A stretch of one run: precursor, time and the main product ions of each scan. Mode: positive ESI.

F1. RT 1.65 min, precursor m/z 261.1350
100.1179 (23), 114.0985 (14), 137.1233 (18), 149.0997 (20), 203.0503 (16), 207.1257 (13), 215.0393 (12), 219.1110 (18), 224.9915 (9), 261.1355 (100)

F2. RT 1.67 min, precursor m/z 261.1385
146.9969 (100), 202.0604 (96), 245.1131 (55)

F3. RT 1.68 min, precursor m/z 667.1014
160.9280 (15), 250.9233 (7), 270.9916 (9), 274.9398 (14), 289.9489 (8), 331.9600 (16), 334.9991 (8), 352.7840 (15), 354.9054 (17), 374.1925 (25), 412.3698 (7), 432.9624 (9), 468.9061 (11), 540.0122 (10), 563.6127 (26), 581.1007 (12), 622.0297 (100), 622.2835 (4), 622.4526 (9), 623.0443 (29), 628.0640 (11), 665.2853 (11)

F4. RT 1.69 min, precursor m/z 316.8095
83.0173 (5), 87.0476 (4), 91.0576 (5), 98.0658 (6), 99.0436 (6), 114.0378 (17), 129.0784 (5), 130.0907 (4), 140.0700 (4), 142.0291 (4), 145.1146 (4), 151.0531 (5), 158.0818 (5), 159.0818 (8), 160.0446 (100), 161.0524 (12), 162.0378 (10), 176.0923 (76), 182.0903 (5), 204.0994 (6), 218.1073 (9), 220.1175 (7), 221.1250 (4), 224.0956 (4), 245.1424 (7), 246.1194 (16), 261.1190 (4), 263.1474 (29), 290.1116 (5), 299.0836 (4), 299.1243 (11), 302.1247 (6), 308.1580 (8), 315.1648 (4)

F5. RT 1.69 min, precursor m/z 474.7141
127.0377 (21), 162.0385 (24), 168.1113 (23), 176.0861 (16), 177.2096 (9), 186.0893 (38), 196.0677 (24), 217.1090 (5), 222.1454 (22), 224.0954 (19), 228.1039 (19), 244.0915 (22), 246.1286 (23), 263.1491 (100), 264.1311 (24), 265.1479 (6), 289.1060 (15), 300.9277 (4), 329.0732 (18), 334.1511 (19), 352.1697 (27), 385.1402 (9), 397.1969 (16), 414.1653 (8), 438.2153 (29), 458.6926 (82), 459.1925 (21), 459.6917 (33), 474.7072 (52)

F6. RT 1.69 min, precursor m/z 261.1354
169.1926 (37), 216.1045 (100), 244.0312 (73)

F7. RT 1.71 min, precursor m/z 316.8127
86.0636 (6), 87.0469 (9), 98.0601 (7), 99.0410 (6), 99.0640 (5), 100.0443 (4), 110.0573 (11), 114.0380 (19), 118.1592 (4), 140.0724 (7), 145.0532 (5), 160.0447 (100), 161.0459 (10), 162.0372 (7), 163.0428 (7), 176.0930 (81), 177.0974 (8), 186.0824 (10), 203.1238 (5), 204.0949 (10), 212.0849 (4), 219.0607 (5), 221.1247 (9), 246.1192 (7), 263.1450 (22), 264.1460 (6), 286.1068 (4), 288.1142 (5), 299.1237 (11), 308.1579 (8), 311.1408 (8)

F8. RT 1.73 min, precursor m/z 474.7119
98.0729 (31), 173.0951 (12), 174.9679 (29), 176.0883 (43), 186.0906 (21), 201.1155 (14), 204.1048 (17), 217.0956 (19), 219.1082 (23), 221.1250 (21), 228.1018 (63), 229.0854 (28), 244.1238 (29), 246.0835 (16), 246.1199 (25), 249.1072 (19), 263.1154 (15), 263.1456 (51), 265.1134 (22), 265.1388 (23), 284.1216 (22), 317.1286 (22), 320.1380 (33), 336.1497 (21), 352.1578 (20), 382.1430 (17), 387.6688 (36), 395.1903 (34), 408.0931 (22), 419.0450 (34), 438.2043 (36), 439.2148 (24), 458.7025 (100), 459.1962 (49), 459.9720 (22), 465.2021 (26)

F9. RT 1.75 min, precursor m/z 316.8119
81.0364 (4), 85.0280 (5), 86.0630 (8), 87.0443 (4), 98.0615 (6), 99.0425 (15), 110.0595 (5), 114.0548 (4), 115.0374 (8), 128.0766 (9), 140.0727 (4), 147.0596 (4), 148.0419 (4), 149.0581 (5), 158.0835 (10), 160.0427 (100), 161.0470 (6), 163.0334 (4), 169.0616 (5), 171.1025 (5), 176.0917 (68), 177.0979 (6), 186.0883 (12), 200.0921 (5), 217.0669 (6), 221.1259 (7), 246.1223 (6), 263.1406 (26), 295.1455 (6), 299.1285 (9), 310.7896 (7)

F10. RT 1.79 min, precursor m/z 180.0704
100.0559 (5), 105.0338 (100), 105.0642 (6), 106.0362 (12), 109.1001 (5), 113.0677 (3), 139.0991 (3), 161.0683 (6), 162.0565 (5), 180.0675 (18)

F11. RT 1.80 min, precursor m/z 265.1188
104.0544 (31), 109.1049 (43), 120.0824 (37), 122.0719 (100), 144.0480 (46), 144.0584 (37), 211.1034 (23), 220.0372 (17), 263.1345 (47)

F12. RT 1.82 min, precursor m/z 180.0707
86.9385 (8), 105.0338 (100), 132.9657 (10), 158.0815 (11)

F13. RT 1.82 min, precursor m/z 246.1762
144.0999 (100), 197.1347 (70)

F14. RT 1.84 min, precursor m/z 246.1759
85.0309 (9), 187.0952 (14), 188.1013 (16), 229.2079 (7), 246.1745 (100)

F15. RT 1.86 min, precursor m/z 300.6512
152.0649 (12), 162.0760 (20), 176.0925 (100), 207.1029 (18), 216.0647 (5), 218.0720 (16), 221.1169 (14), 221.1418 (36), 223.1160 (7), 223.1644 (20), 236.0119 (22), 246.1178 (34), 248.8643 (5), 249.1437 (12), 263.1491 (21), 266.1079 (7), 284.9672 (27), 299.0955 (25)

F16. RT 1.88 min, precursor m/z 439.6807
99.0653 (17), 126.0561 (21), 160.0421 (15), 162.0627 (35), 162.0797 (100), 163.0810 (14), 176.0886 (19), 179.1024 (17), 196.9956 (18), 217.0659 (23), 222.8854 (19), 247.1082 (27), 257.0755 (11), 283.8431 (16), 295.0964 (32), 304.1348 (29), 313.1118 (12), 323.0270 (18), 335.1078 (20), 341.0791 (23), 367.1748 (17), 375.1588 (23), 380.1727 (19), 383.1731 (23), 391.1550 (9), 396.1852 (14), 423.3220 (12), 431.6703 (24), 433.1478 (21)

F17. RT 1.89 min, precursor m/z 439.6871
84.0422 (8), 92.0774 (14), 98.0602 (13), 116.0709 (12), 126.0612 (12), 134.9683 (2), 160.0424 (7), 162.0776 (100), 163.0759 (14), 177.0707 (9), 204.0949 (6), 221.1085 (10), 223.0727 (11), 225.1133 (9), 247.1028 (31), 248.1005 (8), 264.1334 (12), 276.1580 (12), 291.1016 (12), 295.0792 (13), 306.1189 (8), 315.1713 (10), 376.1530 (3), 389.1752 (5), 391.1318 (9), 396.1898 (8), 423.3192 (7), 425.1563 (8), 428.9077 (3), 430.6771 (11), 431.2289 (9), 439.6935 (46)

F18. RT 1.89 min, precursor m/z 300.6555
114.0380 (73), 125.0974 (17), 144.0705 (22), 157.0870 (12), 160.0421 (86), 160.9385 (4), 162.0314 (9), 176.0849 (25), 186.0930 (16), 195.1757 (12), 203.1220 (20), 204.0912 (7), 217.0714 (17), 217.0896 (12), 218.0885 (14), 219.8295 (6), 220.1083 (30), 221.1230 (22), 246.1199 (47), 258.2467 (17), 263.1483 (100), 264.1480 (9), 285.0332 (11), 291.1193 (16), 292.1357 (19), 299.1294 (34)

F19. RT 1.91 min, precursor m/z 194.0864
76.0401 (50), 91.0569 (100)

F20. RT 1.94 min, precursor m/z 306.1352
86.0609 (17), 122.0579 (11), 156.9786 (3), 158.0838 (17), 161.0456 (9), 161.1368 (5), 162.0501 (4), 176.0928 (20), 189.9858 (14), 204.0986 (16), 218.1048 (15), 246.1189 (43), 263.1455 (100), 276.9619 (19), 284.1914 (9), 289.0303 (14), 289.1718 (14), 295.1023 (12)

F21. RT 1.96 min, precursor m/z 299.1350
91.0575 (15), 111.0205 (5), 114.0405 (42), 119.0009 (5), 144.0683 (5), 154.0359 (9), 160.0433 (100), 161.0501 (8), 162.0439 (6), 168.0752 (5), 176.0726 (6), 176.0943 (22), 186.0858 (38), 187.0715 (6), 203.1114 (6), 204.0960 (27), 205.1135 (3), 208.9421 (6), 217.0648 (5), 220.0375 (8), 220.1147 (6), 221.1220 (13), 222.1261 (9), 228.1216 (9), 229.0914 (13), 245.1388 (6), 246.1215 (25), 248.9811 (7), 261.1194 (6), 263.0296 (7), 263.1456 (84), 264.1468 (25), 267.1625 (3), 280.9461 (6), 283.0098 (6), 286.1206 (7)

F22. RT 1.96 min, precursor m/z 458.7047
117.0639 (55), 140.0723 (48), 160.0395 (73), 176.0962 (50), 217.0477 (28), 221.1164 (60), 221.9950 (31), 246.1208 (94), 247.1312 (36), 263.1429 (45), 292.1415 (34), 296.1000 (48), 299.1376 (79), 310.0963 (15), 314.1844 (28), 327.1639 (44), 335.1016 (21), 336.1143 (41), 379.1682 (86), 379.6818 (41), 391.1654 (57), 401.1049 (41), 407.1880 (100), 413.0665 (6), 420.8474 (23), 451.6908 (46)

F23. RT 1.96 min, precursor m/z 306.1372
97.0296 (4), 114.1002 (30), 117.0780 (21), 127.0771 (36), 136.0758 (26), 140.0686 (29), 145.0656 (28), 158.9699 (27), 160.0114 (44), 162.0368 (13), 176.0974 (46), 177.0542 (18), 181.0708 (24), 186.0820 (20), 204.0961 (45), 221.1235 (15), 246.1148 (19), 261.1474 (18), 263.1447 (100), 287.1872 (23), 288.1356 (22), 302.1203 (17), 306.1396 (27)

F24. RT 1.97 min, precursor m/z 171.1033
147.9686 (21), 166.0058 (14), 171.0996 (100)

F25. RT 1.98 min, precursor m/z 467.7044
114.0359 (3), 115.0222 (2), 116.0690 (3), 122.0554 (5), 140.0714 (7), 158.0824 (4), 160.0436 (17), 161.0492 (3), 176.0968 (5), 179.1057 (5), 186.0849 (2), 204.1015 (6), 217.0688 (9), 220.0445 (3), 221.1205 (9), 222.0322 (3), 246.1195 (9), 263.1458 (65), 301.1094 (3), 317.1007 (2), 320.1332 (3), 335.1042 (4), 335.1215 (3), 351.1537 (4), 379.1707 (6), 379.6666 (3), 390.1581 (3), 407.1875 (26), 408.2043 (4), 437.1917 (2), 441.7285 (3), 458.6915 (100), 459.1937 (48), 459.6893 (14), 460.1929 (7), 460.7273 (3)

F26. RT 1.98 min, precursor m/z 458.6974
140.0750 (31), 160.0503 (23), 168.0774 (23), 174.0637 (22), 176.0893 (56), 186.0952 (24), 198.0728 (34), 217.0622 (100), 221.1351 (32), 246.1159 (26), 249.9773 (13), 260.8960 (7), 262.9851 (22), 263.1405 (94), 263.8962 (8), 266.0994 (26), 268.0433 (14), 331.2136 (33), 335.1243 (25), 348.1304 (28), 365.1525 (21), 379.1709 (44), 407.1935 (65), 408.2041 (19), 408.3289 (38), 414.0343 (24), 416.1281 (16), 439.0706 (33)

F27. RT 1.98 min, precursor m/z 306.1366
92.0541 (18), 114.0387 (54), 141.0666 (6), 158.0842 (23), 160.0437 (28), 176.0988 (52), 187.0767 (21), 201.0459 (14), 204.1054 (22), 221.1139 (6), 233.1091 (16), 245.0288 (21), 245.1342 (18), 246.1305 (51), 263.1550 (100), 264.1566 (28), 304.1209 (13), 304.1566 (11)

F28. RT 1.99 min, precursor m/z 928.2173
118.0523 (10), 128.0513 (12), 171.0605 (10), 217.0654 (8), 223.0919 (15), 246.1146 (10), 248.1048 (13), 263.1488 (52), 264.1521 (9), 274.0968 (9), 280.0691 (13), 302.1148 (9), 311.1743 (10), 368.9715 (11), 379.1716 (11), 379.6763 (8), 407.1946 (30), 423.0681 (11), 425.1342 (10), 425.1946 (10), 427.7074 (11), 435.9405 (12), 443.8849 (8), 458.6858 (100), 459.1906 (60), 459.7069 (13), 582.9346 (9), 597.2531 (11), 598.2425 (9), 636.2128 (10), 644.3658 (12), 757.3322 (19), 918.3879 (15), 920.3839 (14), 924.0276 (14), 925.0198 (8)

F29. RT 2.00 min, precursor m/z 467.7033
91.0543 (3), 114.0357 (3), 122.0621 (4), 139.0868 (3), 140.0735 (3), 158.0821 (4), 160.0443 (15), 161.0429 (3), 176.0733 (3), 176.0919 (5), 200.0408 (2), 203.0810 (4), 204.1022 (4), 217.0679 (9), 220.0445 (6), 221.1250 (15), 239.1151 (2), 246.1214 (15), 247.1257 (2), 263.1447 (50), 264.1465 (3), 310.1385 (2), 335.1093 (3), 379.1707 (7), 379.6786 (3), 390.1680 (4), 407.1887 (18), 419.6976 (3), 425.1963 (4), 450.1759 (2), 458.6906 (100), 459.1936 (43), 459.6900 (14), 460.1975 (7), 460.6869 (3)

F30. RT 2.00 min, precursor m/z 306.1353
112.0746 (11), 123.0643 (8), 125.0772 (18), 127.0697 (7), 139.0861 (17), 158.0781 (38), 160.0467 (41), 176.0897 (37), 176.9786 (4), 181.0228 (12), 204.0973 (46), 217.0747 (22), 218.0257 (10), 221.1197 (26), 222.1241 (14), 225.0836 (3), 229.0886 (13), 246.1185 (100), 263.1431 (77), 264.1577 (14), 289.2638 (12)

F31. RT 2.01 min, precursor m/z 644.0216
173.0566 (10), 188.9764 (3), 232.9866 (9), 263.1454 (8), 264.1572 (9), 279.0968 (12), 287.0101 (8), 308.9442 (5), 317.1550 (7), 333.2314 (7), 344.0779 (2), 351.0861 (8), 364.0682 (10), 369.0248 (7), 370.1655 (8), 444.9837 (9), 513.1937 (11), 535.6654 (9), 549.8058 (18), 561.1858 (8), 597.2546 (8), 609.2537 (9), 644.0122 (100)

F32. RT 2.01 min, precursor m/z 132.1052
86.0942 (13), 114.0948 (15), 132.1040 (100)

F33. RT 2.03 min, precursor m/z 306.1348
87.0238 (12), 91.0549 (41), 92.0597 (13), 98.0601 (15), 109.0344 (15), 113.0571 (12), 114.0371 (22), 118.0501 (17), 129.0527 (8), 140.0740 (9), 151.0580 (12), 160.0435 (61), 161.0473 (13), 165.0850 (10), 167.1040 (7), 168.0769 (20), 176.0650 (17), 186.0862 (14), 191.1143 (9), 202.1134 (13), 203.1118 (9), 204.0872 (19), 204.1105 (20), 217.0735 (13), 217.0903 (12), 220.0449 (12), 221.1269 (10), 222.1220 (8), 229.0973 (10), 246.1199 (22), 247.1247 (13), 263.1473 (100), 264.1669 (18), 272.0684 (11), 287.1610 (9), 304.1387 (15)

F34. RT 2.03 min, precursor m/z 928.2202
158.0857 (10), 162.0829 (14), 163.0855 (9), 217.0703 (11), 245.0233 (9), 258.1160 (8), 263.1441 (34), 315.1318 (9), 335.1008 (10), 388.1831 (8), 390.1608 (7), 392.6765 (9), 407.1933 (11), 415.0564 (9), 419.6939 (7), 425.2025 (13), 458.6882 (100), 459.1917 (52), 459.7241 (20), 460.1805 (9), 468.7224 (13), 469.7688 (9), 582.2783 (16), 622.0275 (10), 643.6936 (10), 677.5541 (9), 680.9904 (7), 721.6600 (8), 738.5612 (9), 741.1671 (11), 742.1989 (11), 757.5495 (8), 807.1565 (8), 922.0306 (7), 923.9929 (11), 924.0551 (15)

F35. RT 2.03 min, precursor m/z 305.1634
91.0587 (55), 107.0720 (16), 130.0990 (11), 149.0843 (20), 160.0431 (100), 176.0680 (11), 177.0989 (26), 179.1064 (11), 186.0957 (18), 189.0710 (14), 190.0675 (13), 200.0327 (30), 200.1269 (14), 203.1092 (12), 204.0979 (31), 217.0602 (10), 219.0711 (11), 221.1309 (18), 246.1267 (28), 246.7439 (9), 247.1232 (14), 263.1506 (39), 263.2830 (6), 267.9969 (17), 272.0752 (10), 281.0103 (10), 285.1187 (17)

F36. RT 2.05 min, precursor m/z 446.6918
90.0611 (12), 126.0528 (14), 144.0658 (33), 156.0660 (11), 162.0535 (20), 162.0779 (100), 163.0848 (29), 164.0711 (9), 176.0945 (17), 187.0704 (11), 191.9280 (10), 204.1024 (19), 218.0805 (17), 221.1281 (51), 230.0941 (11), 247.1049 (61), 248.1085 (4), 251.0963 (11), 275.0547 (9), 284.9590 (9), 306.1268 (12), 335.1021 (16), 357.1392 (18), 369.1271 (23), 374.1428 (16), 391.1357 (11), 396.1937 (29), 397.1894 (27), 398.1863 (11), 412.0425 (7), 420.1924 (11), 423.1710 (14)

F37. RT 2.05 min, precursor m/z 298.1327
91.0585 (23), 91.0722 (20), 109.0296 (31), 110.0574 (23), 114.0004 (19), 114.0556 (23), 121.1021 (27), 126.0520 (15), 148.0407 (39), 160.0427 (18), 167.0559 (20), 177.1076 (17), 179.9963 (17), 203.1221 (21), 204.0956 (16), 209.0738 (17), 217.0587 (23), 221.1199 (27), 246.0894 (25), 251.8731 (11), 279.1248 (23), 283.1738 (100), 292.0812 (17)

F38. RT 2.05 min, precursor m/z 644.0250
113.0776 (34), 188.0577 (26), 217.0580 (25), 221.0529 (21), 230.0410 (25), 233.0830 (8), 247.9437 (17), 251.1058 (58), 252.1209 (15), 255.1150 (13), 261.0783 (19), 301.1100 (26), 304.9595 (21), 336.1030 (16), 389.0929 (28), 391.1411 (23), 391.9721 (13), 402.0881 (25), 443.1761 (19), 447.1599 (10), 458.6880 (20), 459.6766 (29), 466.2097 (27), 478.9662 (26), 499.9740 (14), 509.3147 (10), 523.1722 (18), 547.6990 (13), 561.3040 (19), 562.1669 (9), 602.0105 (7), 605.2337 (100), 605.7477 (94), 606.2461 (21), 622.0255 (15), 637.8328 (11)

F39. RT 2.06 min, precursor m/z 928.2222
140.0667 (15), 160.0360 (23), 182.0845 (14), 186.0914 (15), 217.0616 (27), 219.0544 (15), 245.1346 (21), 248.0893 (19), 263.1469 (100), 305.2554 (20), 333.1393 (13), 335.1013 (25), 381.0901 (18), 400.1828 (20), 400.6615 (17), 407.1862 (14), 407.2245 (15), 409.1975 (25), 450.1511 (17), 458.6849 (91), 459.1983 (60), 459.6855 (50), 460.1941 (17), 467.6955 (27), 468.2069 (38), 468.6817 (17), 597.5789 (15), 598.4666 (15), 622.0255 (15), 623.0206 (14), 657.8361 (18), 664.0389 (18), 878.3641 (23), 924.0118 (19), 924.0578 (25), 925.0411 (18)

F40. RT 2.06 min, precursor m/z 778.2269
158.0805 (13), 160.0473 (26), 190.0680 (18), 194.0727 (12), 214.0711 (19), 217.0965 (20), 220.0366 (13), 222.1190 (14), 245.1301 (12), 246.1181 (43), 249.1092 (12), 263.1428 (88), 264.1448 (22), 277.1241 (13), 295.9366 (16), 382.0652 (14), 390.1655 (15), 394.9657 (17), 407.1868 (56), 419.6825 (17), 421.1932 (18), 429.9468 (15), 435.6944 (12), 436.6982 (21), 450.6780 (14), 458.6909 (90), 459.1877 (100), 459.6871 (47), 460.2022 (12), 467.6976 (21), 582.2611 (31), 627.1856 (14), 655.7576 (14), 696.0031 (16), 757.3484 (14), 758.3494 (16)

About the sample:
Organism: Homo sapiens
Acquired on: maXis
Preparation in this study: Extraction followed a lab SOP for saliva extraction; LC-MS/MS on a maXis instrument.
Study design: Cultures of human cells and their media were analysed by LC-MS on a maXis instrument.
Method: maXis
Material: cell culture
Title: Human cell cultures
